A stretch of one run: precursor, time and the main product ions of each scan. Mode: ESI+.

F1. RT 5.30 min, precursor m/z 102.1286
58.0693 2
60.0475 100
60.0833 28
102.1288 87

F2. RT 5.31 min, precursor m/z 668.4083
159.0800 21
203.1292 14
231.0790 9
253.1214 9
594.4099 13
594.4581 32
594.4873 10
595.3146 58
651.3763 100
668.4139 15

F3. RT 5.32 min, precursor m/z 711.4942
59.0634 6
184.0731 5
653.4396 5
670.4653 2
701.5585 11
704.5241 17
709.2309 1
711.4915 100

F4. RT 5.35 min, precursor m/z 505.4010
59.0628 65
149.0231 100
175.1305 5
307.1901 14
425.3090 12
429.3646 6
442.3437 10
447.2930 8
447.3482 74
505.3985 21

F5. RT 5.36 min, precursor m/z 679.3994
59.0631 20
415.1806 5
447.3504 5
505.3904 2
509.1851 6
565.2465 3
621.3470 100
621.4352 2
653.4420 42

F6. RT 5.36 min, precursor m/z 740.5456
88.1133 14
184.0742 15
621.3425 40
653.4380 17
679.3676 100
679.5851 3
717.5328 4
717.5880 23
740.5448 99

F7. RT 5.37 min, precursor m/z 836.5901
184.0727 29
339.2943 3
625.5187 62
651.5316 25
669.4826 37
679.3713 3
740.5383 4
778.5388 67
810.5178 77
828.5513 100

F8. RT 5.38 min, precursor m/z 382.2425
59.0506 60
59.0623 72
87.0462 78
102.1255 55
115.0758 100
120.0830 28
173.1165 58
203.1286 50
231.1563 73
347.2369 53

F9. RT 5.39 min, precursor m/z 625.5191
59.0638 3
165.0906 6
205.1209 2
339.2927 7
411.3584 3
429.2358 3
429.3727 100
469.3593 98
625.5187 73

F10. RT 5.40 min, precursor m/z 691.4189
184.0729 52
301.1422 4
413.2657 15
429.3712 5
469.3641 5
625.5179 11
671.5545 2
689.5599 100
691.4104 9

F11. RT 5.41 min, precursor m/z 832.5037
184.0734 22
599.4940 17
804.5555 100
832.5026 13

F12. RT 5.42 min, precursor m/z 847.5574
184.0735 8
207.9984 2
599.5058 12
647.5003 2
804.5546 100
832.5130 23
847.5613 8

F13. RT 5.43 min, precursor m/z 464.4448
149.0237 100
165.0921 2
167.0339 8
264.2693 4
279.1585 5
391.2858 24
429.3717 12
464.4442 3

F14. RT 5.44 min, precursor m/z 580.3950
133.0640 15
149.0235 50
167.0340 16
264.2712 34
279.1591 16
301.1422 100
302.1454 16
391.2836 62
413.3026 27
429.3707 70

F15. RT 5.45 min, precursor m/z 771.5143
184.0736 29
599.5013 8
721.5884 9
730.5396 42
754.5419 100

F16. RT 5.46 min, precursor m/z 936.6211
184.0734 10
717.4871 4
841.4811 3
878.5690 100
900.5546 9
936.6237 33

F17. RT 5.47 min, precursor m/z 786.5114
184.0741 3
385.2742 3
601.5189 20
645.4881 82
692.5212 10
786.5100 100

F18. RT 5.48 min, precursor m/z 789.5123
385.2730 4
599.5011 3
600.5057 30
601.5149 26
645.4895 100
648.4996 5
731.5397 3
772.5210 4
786.5099 93

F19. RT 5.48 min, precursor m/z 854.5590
184.0739 21
599.5074 3
600.5072 27
601.5200 6
645.4885 29
648.4952 5
731.5383 3
786.5075 34
789.5280 15
854.5676 100

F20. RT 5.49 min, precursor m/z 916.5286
162.9552 1
184.0738 1
600.5085 3
645.4857 4
733.4569 2
786.5048 5
789.5204 2
854.5667 42
857.4421 22
916.5249 100

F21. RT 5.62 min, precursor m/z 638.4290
88.1140 2
223.0521 3
271.2059 3
279.1145 4
335.1769 4
453.1239 6
509.1842 24
565.2427 19
621.3095 100
638.4329 17

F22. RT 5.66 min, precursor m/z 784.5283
184.0738 37
185.0765 5
219.1750 68
599.4985 3
699.5784 3
700.5805 9
717.5891 21
718.5035 2
718.5923 100
784.5381 29

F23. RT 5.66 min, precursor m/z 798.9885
184.0729 11
219.1745 100
599.4989 6
700.5577 3
700.5859 5
700.6184 2
717.5900 21
718.5935 98
784.5275 55

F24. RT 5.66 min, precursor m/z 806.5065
184.0730 100
185.0773 14
219.1744 41
220.1774 7
370.1722 6
700.5862 7
717.5884 20
718.5877 97
784.5528 51
799.5552 8

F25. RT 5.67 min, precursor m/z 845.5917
59.0633 4
627.5318 17
671.4976 16
806.5401 59
812.5264 30
822.4791 100
845.5825 49

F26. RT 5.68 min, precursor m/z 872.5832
184.0749 2
717.4847 31
815.4584 14
854.5682 21
858.5051 100
872.5847 19

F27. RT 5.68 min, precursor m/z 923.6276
184.0741 3
695.5015 9
717.4794 26
815.4534 13
836.5139 13
854.5665 20
858.5015 100
872.5763 33
923.6243 5

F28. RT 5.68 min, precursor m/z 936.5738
695.4986 17
717.4785 18
751.5630 77
836.5137 21
854.5588 15
858.5005 68
858.5894 8
872.5823 25
878.5627 22
936.5708 100

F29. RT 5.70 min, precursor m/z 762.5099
125.0003 2
184.0741 49
185.0770 2
577.5199 65
621.4886 66
685.5684 2
703.5751 15
704.5788 63
762.5161 100

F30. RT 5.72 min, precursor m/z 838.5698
184.0739 10
653.5442 6
695.5057 6
696.5076 13
697.5104 100
780.5547 82
830.5711 21
833.5769 5

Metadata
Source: Mus musculus
This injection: material: retinal tissue; genotype: ABCA1/ABCG1 double knockout, macrophage specific (LysM Cre); time: 1 year old; sex: female; method: QTOF positive mode
Data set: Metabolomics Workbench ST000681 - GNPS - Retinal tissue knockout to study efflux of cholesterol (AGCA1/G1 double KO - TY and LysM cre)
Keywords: Metabolomics Workbench, ST000681, MS analysis
MassIVE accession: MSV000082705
